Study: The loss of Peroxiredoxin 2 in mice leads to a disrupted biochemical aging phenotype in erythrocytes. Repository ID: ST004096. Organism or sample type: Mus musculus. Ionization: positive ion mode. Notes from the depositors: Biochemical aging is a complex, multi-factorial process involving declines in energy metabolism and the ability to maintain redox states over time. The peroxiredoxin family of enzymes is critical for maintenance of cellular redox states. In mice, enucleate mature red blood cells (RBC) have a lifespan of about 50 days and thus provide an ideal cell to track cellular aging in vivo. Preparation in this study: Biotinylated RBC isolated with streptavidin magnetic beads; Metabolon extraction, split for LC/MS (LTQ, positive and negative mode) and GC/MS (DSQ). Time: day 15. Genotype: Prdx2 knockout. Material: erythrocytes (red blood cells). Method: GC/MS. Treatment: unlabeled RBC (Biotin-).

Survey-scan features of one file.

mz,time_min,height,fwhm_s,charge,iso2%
235.4,14.73,1.4e5,1,-,-
310.4,14.73,1.3e5,2,-,-
239.9,14.73,1.3e5,2,-,-
288.3,14.73,1.2e5,2,-,-
362.3,14.73,1.2e5,1,-,-
224.3,14.73,1.2e5,2,-,-
349.8,14.73,1.1e5,1,-,-
431.3,14.73,1.1e5,3,-,-
346.3,14.73,1.1e5,2,-,-
270.3,14.73,1.1e5,2,-,-
347.4,14.73,1.1e5,1,-,-
238.2,14.73,9.6e4,2,-,-
291.2,14.73,9.1e4,1,1,-
318.1,14.73,9.1e4,1,-,-
402.0,14.73,9.0e4,1,1,-
336.1,14.73,7.2e4,2,-,-
427.6,14.73,7.1e4,2,-,-
238.9,14.74,1.5e5,2,-,-
315.1,14.74,1.4e5,2,-,-
319.2,14.74,1.1e5,1,-,-
454.6,14.74,1.0e5,2,-,-
268.2,14.74,9.2e4,2,-,-
256.9,14.74,8.2e4,3,-,-
342.1,14.74,2.3e5,3,-,-
279.7,14.75,9.3e4,2,-,-
202.8,14.75,1.0e5,1,-,-
344.0,14.76,7.6e4,1,-,-
121.3,14.76,1.7e5,2,-,-
218.4,14.76,9.1e4,1,-,-
128.6,14.76,2.1e5,2,-,-
326.6,14.76,1.3e5,2,-,-
85.1,14.77,6.5e4,1,-,-
284.2,14.77,7.3e4,4,-,-
503.5,14.78,6.4e4,1,-,-
131.5,14.78,1.1e5,1,-,-
71.0,14.78,1.2e5,3,-,-
354.8,14.79,1.0e5,2,-,-
415.0,14.79,1.1e5,2,-,-
266.1,14.80,1.1e5,3,-,-
210.2,14.80,1.1e5,4,-,-
